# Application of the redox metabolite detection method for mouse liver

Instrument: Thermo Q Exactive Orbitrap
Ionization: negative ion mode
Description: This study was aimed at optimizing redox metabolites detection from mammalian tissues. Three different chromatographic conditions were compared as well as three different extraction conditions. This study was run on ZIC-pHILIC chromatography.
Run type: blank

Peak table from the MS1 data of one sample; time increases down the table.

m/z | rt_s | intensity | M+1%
231.175 | 49 | 1.7e4 | -
421.227 | 50 | 3.4e4 | -
124.040 | 50 | 3.1e4 | -
108.045 | 50 | 2.5e4 | -
166.087 | 50 | 2.4e4 | -
126.092 | 50 | 2.3e4 | -
271.228 | 50 | 2.1e4 | -
213.150 | 50 | 2.1e4 | -
103.957 | 50 | 2.1e4 | -
184.968 | 50 | 2.0e4 | -
149.994 | 50 | 2.0e4 | -
160.893 | 50 | 1.9e4 | -
175.025 | 50 | 1.8e4 | -
395.968 | 50 | 1.8e4 | -
275.031 | 50 | 1.8e4 | -
299.259 | 50 | 1.7e4 | -
293.143 | 50 | 1.7e4 | -
248.080 | 51 | 3.5e4 | -
92.025 | 52 | 3.2e4 | -
214.189 | 52 | 2.5e4 | -
207.051 | 52 | 2.2e4 | -
324.988 | 52 | 2.2e4 | -
183.066 | 52 | 2.0e4 | -
170.082 | 52 | 1.9e4 | -
134.025 | 52 | 1.9e4 | -
138.941 | 53 | 2.8e4 | -
222.915 | 53 | 2.7e4 | -
211.170 | 53 | 2.5e4 | -
207.103 | 53 | 2.4e4 | -
161.046 | 53 | 2.4e4 | -
108.021 | 53 | 1.6e4 | -
262.145 | 53 | 1.6e4 | -
144.975 | 55 | 3.0e4 | -
167.037 | 55 | 2.4e4 | -
137.061 | 55 | 2.1e4 | -
221.155 | 55 | 2.0e4 | -
187.134 | 55 | 1.9e4 | -
167.058 | 55 | 1.6e4 | -
197.082 | 56 | 2.9e4 | -
162.960 | 56 | 2.7e4 | -
98.972 | 56 | 2.5e4 | -
154.051 | 56 | 2.3e4 | -
207.139 | 56 | 2.2e4 | -
194.989 | 56 | 2.1e4 | -
497.964 | 56 | 1.7e4 | -
294.765 | 56 | 1.7e4 | -
213.143 | 56 | 1.7e4 | -
294.135 | 57 | 1.8e4 | -
160.950 | 58 | 2.2e4 | -
112.004 | 58 | 2.2e4 | -
224.028 | 58 | 2.2e4 | -
512.268 | 58 | 2.0e4 | -
373.063 | 58 | 2.0e4 | -
206.047 | 58 | 1.9e4 | -
98.956 | 58 | 1.8e4 | -
169.051 | 58 | 1.7e4 | -
144.075 | 58 | 1.7e4 | -
389.077 | 58 | 1.7e4 | -
208.935 | 59 | 4.3e4 | -
170.833 | 59 | 3.2e4 | -
239.129 | 59 | 2.8e4 | -
153.031 | 59 | 2.3e4 | -
126.020 | 59 | 1.7e4 | -
95.986 | 59 | 1.6e4 | -
221.118 | 61 | 4.3e4 | -
237.871 | 61 | 3.0e4 | -
288.950 | 61 | 2.0e4 | -
142.051 | 61 | 1.8e4 | -
126.056 | 61 | 1.7e4 | -
332.003 | 61 | 1.7e4 | -
259.921 | 62 | 1.7e4 | -
478.263 | 62 | 1.7e4 | -
181.014 | 62 | 1.7e4 | -
394.966 | 64 | 9.9e4 | -
624.972 | 64 | 7.2e4 | -
524.975 | 64 | 7.0e4 | -
515.288 | 64 | 3.5e4 | -
139.999 | 64 | 3.0e4 | -
161.036 | 64 | 2.7e4 | -
172.106 | 64 | 2.6e4 | -
167.058 | 64 | 2.5e4 | -
132.030 | 64 | 2.4e4 | -
257.981 | 64 | 2.3e4 | -
163.015 | 64 | 2.3e4 | -
151.051 | 64 | 2.3e4 | -
152.044 | 64 | 2.2e4 | -
603.960 | 64 | 2.1e4 | -
188.093 | 64 | 2.0e4 | -
497.964 | 64 | 1.8e4 | -
280.983 | 64 | 1.7e4 | -
292.192 | 64 | 1.6e4 | -
111.020 | 65 | 3.2e4 | -
149.024 | 65 | 3.1e4 | -
179.035 | 65 | 2.7e4 | -
213.150 | 65 | 2.4e4 | -
389.077 | 65 | 2.0e4 | -
126.092 | 65 | 1.9e4 | -
141.019 | 65 | 1.9e4 | -
126.020 | 65 | 1.9e4 | -
166.051 | 65 | 1.8e4 | -
